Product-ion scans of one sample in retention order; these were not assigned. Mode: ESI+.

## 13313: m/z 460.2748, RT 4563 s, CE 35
207.073 = 145 / 251.117 = 36 / 294.879 = 74 / 352.966 = 31 / 383.005 = 61 / 424.832 = 999

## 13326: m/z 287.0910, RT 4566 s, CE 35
203.037 = 999 / 203.979 = 231

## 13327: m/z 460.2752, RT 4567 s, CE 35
206.959 = 174 / 251.134 = 51 / 294.965 = 85 / 353.193 = 33 / 382.850 = 94 / 424.229 = 220
424.927 = 999

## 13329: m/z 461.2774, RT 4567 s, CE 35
147.058 = 31 / 206.982 = 89 / 208.085 = 89 / 252.017 = 35 / 295.903 = 80 / 425.089 = 216
425.991 = 999

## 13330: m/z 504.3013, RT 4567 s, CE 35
147.010 = 37 / 190.881 = 62 / 207.045 = 240 / 219.037 = 40 / 235.087 = 31 / 251.025 = 406
263.039 = 71 / 278.957 = 83 / 295.018 = 106 / 338.752 = 118 / 351.137 = 49 / 394.826 = 55
397.073 = 63 / 426.823 = 123 / 468.153 = 250 / 468.947 = 999

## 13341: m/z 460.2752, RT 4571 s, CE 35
147.117 = 32 / 207.005 = 200 / 251.050 = 51 / 294.861 = 103 / 352.934 = 43 / 382.965 = 81
424.216 = 225 / 424.949 = 999

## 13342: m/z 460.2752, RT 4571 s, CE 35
207.023 = 74 / 208.101 = 87 / 252.009 = 33 / 294.873 = 39 / 295.989 = 54 / 354.114 = 38
383.679 = 78 / 425.000 = 151 / 425.999 = 999

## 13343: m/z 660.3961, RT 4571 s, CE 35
445.438 = 219 / 463.408 = 931 / 607.386 = 999 / 625.220 = 49

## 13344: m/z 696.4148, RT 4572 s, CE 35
274.022 = 75 / 277.102 = 109 / 309.960 = 350 / 339.898 = 338 / 349.060 = 181 / 355.200 = 380
379.299 = 72 / 451.437 = 100 / 476.022 = 83 / 491.260 = 114 / 499.205 = 515 / 518.118 = 178
525.311 = 92 / 527.293 = 97 / 533.563 = 76 / 534.345 = 75 / 569.122 = 170 / 583.960 = 108
594.259 = 92 / 595.302 = 225 / 635.279 = 172 / 637.306 = 115 / 638.630 = 100 / 652.299 = 111
659.660 = 137 / 661.245 = 346 / 678.118 = 999 / 678.923 = 145

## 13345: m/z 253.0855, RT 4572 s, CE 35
129.008 = 84 / 150.907 = 999 / 185.121 = 38 / 197.021 = 48 / 217.191 = 45 / 225.103 = 105
235.226 = 183 / 238.148 = 131

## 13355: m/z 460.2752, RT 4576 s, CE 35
206.982 = 78 / 208.087 = 91 / 295.845 = 92 / 354.092 = 35 / 383.777 = 88 / 425.134 = 181
426.006 = 999

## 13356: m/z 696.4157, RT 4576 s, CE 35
245.137 = 49 / 263.233 = 179 / 284.188 = 50 / 323.325 = 50 / 337.389 = 120 / 340.125 = 187
355.359 = 260 / 403.482 = 81 / 407.160 = 48 / 409.889 = 76 / 496.224 = 82 / 499.293 = 469
515.275 = 64 / 522.339 = 48 / 534.269 = 126 / 536.422 = 81 / 541.400 = 52 / 564.355 = 84
572.566 = 79 / 584.732 = 48 / 590.788 = 88 / 593.394 = 60 / 621.445 = 64 / 637.541 = 131
649.555 = 71 / 661.147 = 473 / 677.030 = 59 / 678.336 = 999

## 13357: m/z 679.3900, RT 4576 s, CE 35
255.129 = 98 / 271.068 = 999 / 301.150 = 95 / 301.917 = 94 / 321.226 = 221 / 345.064 = 117
405.492 = 152 / 424.130 = 187 / 431.148 = 117 / 433.329 = 124 / 435.341 = 229 / 447.207 = 111
488.372 = 129 / 491.265 = 127 / 497.114 = 125 / 519.188 = 156 / 521.179 = 122 / 547.480 = 98
550.937 = 134 / 581.219 = 107 / 591.347 = 330 / 601.781 = 175 / 619.305 = 369 / 624.666 = 220
633.771 = 102 / 643.163 = 126 / 660.129 = 258 / 661.118 = 365

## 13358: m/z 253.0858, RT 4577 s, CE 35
102.954 = 37 / 128.917 = 111 / 150.950 = 999 / 151.995 = 30 / 197.134 = 67 / 207.103 = 37
210.958 = 35 / 217.242 = 68 / 225.037 = 157 / 235.069 = 243 / 238.119 = 215

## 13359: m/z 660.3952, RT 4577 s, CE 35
445.359 = 212 / 463.383 = 887 / 607.345 = 999 / 625.255 = 51

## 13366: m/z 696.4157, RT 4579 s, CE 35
231.274 = 153 / 262.943 = 91 / 294.334 = 104 / 317.384 = 93 / 337.413 = 112 / 339.879 = 209
355.145 = 562 / 425.392 = 139 / 436.053 = 107 / 449.386 = 115 / 460.323 = 279 / 481.187 = 107
499.386 = 545 / 515.978 = 141 / 516.850 = 342 / 522.603 = 75 / 535.459 = 104 / 552.027 = 74
554.189 = 120 / 597.515 = 93 / 637.404 = 123 / 638.341 = 112 / 642.833 = 215 / 661.223 = 568
676.963 = 141 / 678.163 = 999 / 678.782 = 518 / 679.417 = 160

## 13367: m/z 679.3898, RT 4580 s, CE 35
233.202 = 128 / 243.103 = 111 / 247.300 = 197 / 270.935 = 999 / 327.102 = 111 / 354.989 = 137
384.912 = 132 / 398.370 = 107 / 415.283 = 120 / 449.237 = 115 / 460.922 = 211 / 477.526 = 122
492.387 = 233 / 499.397 = 117 / 508.502 = 145 / 535.500 = 152 / 546.906 = 165 / 549.375 = 154
575.631 = 111 / 590.478 = 158 / 604.866 = 210 / 609.871 = 171 / 619.398 = 128 / 631.559 = 113
633.296 = 267 / 635.464 = 157 / 643.432 = 212 / 661.295 = 734

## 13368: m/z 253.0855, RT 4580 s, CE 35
102.933 = 39 / 123.058 = 42 / 128.993 = 115 / 151.044 = 999 / 167.077 = 66 / 179.082 = 44
184.998 = 39 / 197.077 = 69 / 217.201 = 37 / 225.141 = 98 / 234.983 = 168 / 238.100 = 268

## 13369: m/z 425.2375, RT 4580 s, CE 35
175.128 = 231 / 191.032 = 81 / 205.121 = 68 / 207.192 = 162 / 216.972 = 102 / 249.187 = 127
251.156 = 159 / 255.118 = 127 / 269.217 = 68 / 275.234 = 123 / 290.804 = 98 / 293.019 = 209
295.286 = 175 / 323.094 = 73 / 333.302 = 82 / 337.212 = 123 / 346.306 = 116 / 351.224 = 123
365.349 = 462 / 367.124 = 250 / 371.436 = 93 / 377.225 = 105 / 381.392 = 301 / 389.388 = 103
390.342 = 96 / 393.270 = 76 / 396.895 = 62 / 407.394 = 999

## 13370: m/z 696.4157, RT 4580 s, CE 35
267.190 = 167 / 273.307 = 106 / 293.258 = 181 / 317.155 = 325 / 379.217 = 181 / 392.999 = 175
396.386 = 106 / 410.951 = 107 / 417.121 = 125 / 465.160 = 197 / 475.203 = 102 / 485.286 = 89
500.355 = 218 / 519.100 = 97 / 526.201 = 296 / 534.978 = 110 / 565.007 = 508 / 567.068 = 134
591.373 = 116 / 599.539 = 138 / 607.433 = 116 / 623.203 = 90 / 637.551 = 190 / 654.423 = 120
670.385 = 206 / 679.180 = 999 / 679.899 = 422 / 694.711 = 93

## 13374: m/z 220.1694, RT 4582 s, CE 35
104.964 = 199 / 105.929 = 239 / 122.010 = 730 / 122.952 = 999

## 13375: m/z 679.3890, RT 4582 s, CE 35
271.116 = 842 / 272.222 = 174 / 343.296 = 328 / 393.132 = 159 / 406.807 = 159 / 453.042 = 314
455.278 = 218 / 475.118 = 137 / 479.778 = 139 / 491.963 = 139 / 496.554 = 174 / 502.979 = 339
503.590 = 129 / 505.460 = 168 / 507.401 = 156 / 515.097 = 154 / 519.376 = 129 / 521.306 = 150
545.758 = 134 / 590.388 = 999 / 593.074 = 306 / 615.487 = 197 / 637.182 = 201 / 645.385 = 155
651.349 = 243 / 659.197 = 135 / 661.225 = 668 / 670.557 = 282

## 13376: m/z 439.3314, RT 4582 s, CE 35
220.218 = 999 / 420.829 = 41 / 421.431 = 87

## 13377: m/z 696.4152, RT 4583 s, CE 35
258.199 = 169 / 266.819 = 439 / 272.223 = 163 / 299.101 = 191 / 317.198 = 619 / 341.106 = 284
353.262 = 157 / 363.120 = 158 / 395.488 = 214 / 408.202 = 157 / 408.856 = 174 / 419.259 = 180
422.127 = 437 / 423.258 = 241 / 509.692 = 242 / 511.359 = 294 / 521.408 = 210 / 523.244 = 274
553.590 = 155 / 565.389 = 197 / 595.652 = 248 / 599.605 = 337 / 609.477 = 378 / 637.552 = 354
650.785 = 163 / 662.266 = 173 / 679.186 = 999 / 680.157 = 401

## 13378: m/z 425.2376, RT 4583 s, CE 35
181.073 = 60 / 207.031 = 295 / 209.218 = 65 / 235.239 = 86 / 246.804 = 79 / 253.178 = 437
257.041 = 140 / 267.253 = 77 / 281.219 = 167 / 284.216 = 125 / 293.096 = 135 / 305.370 = 59
305.999 = 69 / 308.962 = 158 / 323.098 = 62 / 325.247 = 78 / 329.031 = 56 / 337.229 = 101
347.406 = 176 / 351.084 = 198 / 363.230 = 172 / 363.933 = 78 / 365.173 = 559 / 367.263 = 184
379.071 = 169 / 380.903 = 134 / 383.856 = 159 / 407.282 = 999

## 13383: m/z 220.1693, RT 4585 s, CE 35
104.998 = 255 / 121.940 = 999

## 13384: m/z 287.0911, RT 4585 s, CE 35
200.986 = 31 / 202.977 = 999

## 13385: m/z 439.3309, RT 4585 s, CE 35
220.230 = 999 / 421.206 = 72

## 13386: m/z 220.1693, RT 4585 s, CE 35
104.924 = 193 / 106.034 = 251 / 121.980 = 757 / 123.012 = 999

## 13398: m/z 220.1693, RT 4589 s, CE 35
104.993 = 242 / 121.941 = 999

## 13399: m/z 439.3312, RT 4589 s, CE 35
220.122 = 999

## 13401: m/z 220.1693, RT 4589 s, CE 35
104.985 = 203 / 106.015 = 243 / 121.994 = 801 / 122.960 = 999

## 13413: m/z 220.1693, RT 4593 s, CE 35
105.023 = 246 / 121.988 = 999

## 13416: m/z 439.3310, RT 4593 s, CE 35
220.112 = 999 / 221.273 = 827 / 394.211 = 36 / 422.265 = 86

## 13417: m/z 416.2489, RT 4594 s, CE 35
146.914 = 40 / 284.068 = 37 / 285.205 = 45 / 287.834 = 50 / 304.227 = 38 / 309.374 = 56
314.809 = 48 / 326.266 = 50 / 338.974 = 76 / 354.348 = 69 / 370.149 = 31 / 380.227 = 284
380.964 = 999 / 388.925 = 97 / 397.226 = 78 / 398.249 = 329 / 398.939 = 273

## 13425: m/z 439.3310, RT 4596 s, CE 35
220.136 = 999 / 221.153 = 970 / 332.101 = 32 / 349.066 = 46 / 394.227 = 56 / 399.183 = 32
404.697 = 46

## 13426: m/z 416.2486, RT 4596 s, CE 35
197.116 = 44 / 219.276 = 40 / 250.922 = 34 / 272.710 = 57 / 306.323 = 35 / 309.019 = 82
339.032 = 48 / 342.150 = 70 / 370.141 = 93 / 379.394 = 45 / 381.137 = 999 / 393.319 = 31
396.262 = 32 / 398.379 = 458 / 399.169 = 43

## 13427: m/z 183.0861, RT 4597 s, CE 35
98.877 = 30 / 110.971 = 36 / 123.122 = 33 / 128.942 = 80 / 141.858 = 53 / 146.945 = 657
165.003 = 999

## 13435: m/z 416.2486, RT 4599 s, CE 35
250.836 = 31 / 338.895 = 56 / 380.899 = 999 / 398.148 = 167 / 398.854 = 67

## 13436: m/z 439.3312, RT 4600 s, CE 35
220.125 = 999 / 221.222 = 714 / 352.388 = 38 / 422.491 = 68

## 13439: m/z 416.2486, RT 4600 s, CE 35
157.060 = 46 / 165.147 = 97 / 211.070 = 51 / 213.045 = 47 / 226.152 = 44 / 227.283 = 53
251.184 = 69 / 254.966 = 76 / 263.243 = 46 / 269.138 = 77 / 307.236 = 51 / 309.121 = 61
311.221 = 124 / 319.155 = 70 / 325.120 = 61 / 327.992 = 51 / 329.282 = 64 / 356.945 = 88
359.249 = 75 / 371.400 = 86 / 372.390 = 46 / 381.343 = 424 / 382.091 = 999 / 385.243 = 49
389.410 = 137 / 398.454 = 78 / 399.232 = 552 / 400.027 = 52

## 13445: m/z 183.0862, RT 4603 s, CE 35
68.887 = 40 / 128.870 = 116 / 146.923 = 645 / 164.972 = 999

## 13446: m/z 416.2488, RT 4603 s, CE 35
153.071 = 30 / 173.137 = 33 / 192.858 = 41 / 203.170 = 59 / 228.914 = 37 / 245.003 = 32
255.085 = 65 / 257.001 = 33 / 265.226 = 41 / 269.047 = 32 / 273.104 = 39 / 297.207 = 68
309.873 = 47 / 311.286 = 79 / 329.359 = 86 / 333.046 = 57 / 335.180 = 44 / 371.129 = 136
381.318 = 204 / 382.029 = 999 / 399.151 = 429 / 400.217 = 108 / 402.191 = 30

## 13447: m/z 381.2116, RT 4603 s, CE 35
207.134 = 42 / 219.195 = 36 / 237.080 = 32 / 238.953 = 48 / 251.179 = 166 / 282.261 = 51
293.162 = 84 / 313.348 = 31 / 321.174 = 77 / 323.077 = 45 / 327.344 = 32 / 363.153 = 999

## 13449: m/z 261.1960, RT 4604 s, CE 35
117.062 = 33 / 120.969 = 39 / 129.051 = 66 / 130.035 = 42 / 137.144 = 38 / 144.914 = 35
151.056 = 83 / 161.987 = 52 / 163.031 = 138 / 170.886 = 50 / 173.083 = 42 / 182.961 = 63
189.208 = 37 / 191.084 = 74 / 203.146 = 78 / 213.001 = 74 / 214.869 = 107 / 219.050 = 250
220.110 = 35 / 225.279 = 55 / 229.991 = 87 / 231.227 = 81 / 232.050 = 84 / 233.054 = 84
243.106 = 999 / 244.124 = 115 / 246.276 = 88 / 251.737 = 54

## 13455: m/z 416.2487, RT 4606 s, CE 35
231.053 = 74 / 245.291 = 42 / 253.103 = 34 / 299.200 = 50 / 310.084 = 39 / 357.219 = 33
371.379 = 30 / 381.832 = 999 / 385.971 = 32 / 399.461 = 371

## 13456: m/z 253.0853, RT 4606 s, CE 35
128.964 = 105 / 151.051 = 999 / 151.891 = 39 / 164.953 = 52 / 167.107 = 43 / 169.106 = 42
179.124 = 50 / 193.023 = 35 / 197.111 = 65 / 207.020 = 33 / 217.166 = 42 / 224.893 = 128
235.068 = 210 / 237.990 = 170 / 251.001 = 36

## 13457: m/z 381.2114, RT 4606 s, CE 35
173.010 = 33 / 176.993 = 32 / 207.046 = 54 / 219.114 = 57 / 251.111 = 280 / 307.057 = 35
321.016 = 63 / 340.207 = 49 / 345.240 = 67 / 353.052 = 55 / 363.311 = 999

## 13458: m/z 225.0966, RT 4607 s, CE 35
100.058 = 60 / 137.168 = 37 / 147.016 = 61 / 148.988 = 57 / 161.078 = 42 / 164.990 = 127
167.189 = 39 / 169.024 = 58 / 178.993 = 193 / 181.081 = 73 / 183.000 = 171 / 183.861 = 365
189.015 = 262 / 192.981 = 36 / 197.099 = 93 / 204.080 = 127 / 207.029 = 999 / 208.165 = 131
208.940 = 139 / 210.186 = 77 / 216.117 = 40

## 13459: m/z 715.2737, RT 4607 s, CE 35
324.061 = 352 / 330.109 = 427 / 357.389 = 452 / 381.343 = 423 / 409.381 = 799 / 415.392 = 371
420.346 = 636 / 425.474 = 334 / 441.794 = 407 / 443.191 = 373 / 445.154 = 548 / 482.926 = 466
483.775 = 578 / 491.708 = 389 / 511.486 = 573 / 523.315 = 457 / 549.282 = 407 / 553.505 = 721
568.432 = 371 / 571.366 = 671 / 585.544 = 723 / 625.763 = 465 / 638.188 = 389 / 657.316 = 644
679.405 = 628 / 683.312 = 742 / 696.249 = 999 / 696.854 = 465

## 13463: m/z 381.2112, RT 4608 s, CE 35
159.083 = 37 / 181.089 = 69 / 207.064 = 76 / 218.974 = 35 / 239.033 = 37 / 251.158 = 184
293.169 = 46 / 321.327 = 85 / 323.232 = 183 / 333.147 = 35 / 362.395 = 70 / 363.335 = 999
364.335 = 35

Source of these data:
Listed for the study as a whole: Petroselinum crispum, blank sample
MS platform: LTQ-FT (Thermo Fisher Scientific)
Run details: treatment: greenhouse grown; organism: Petroselinum crispum; tissue: shoot; cultivar: Paramount
Dataset: LC-MS analysis of parsley
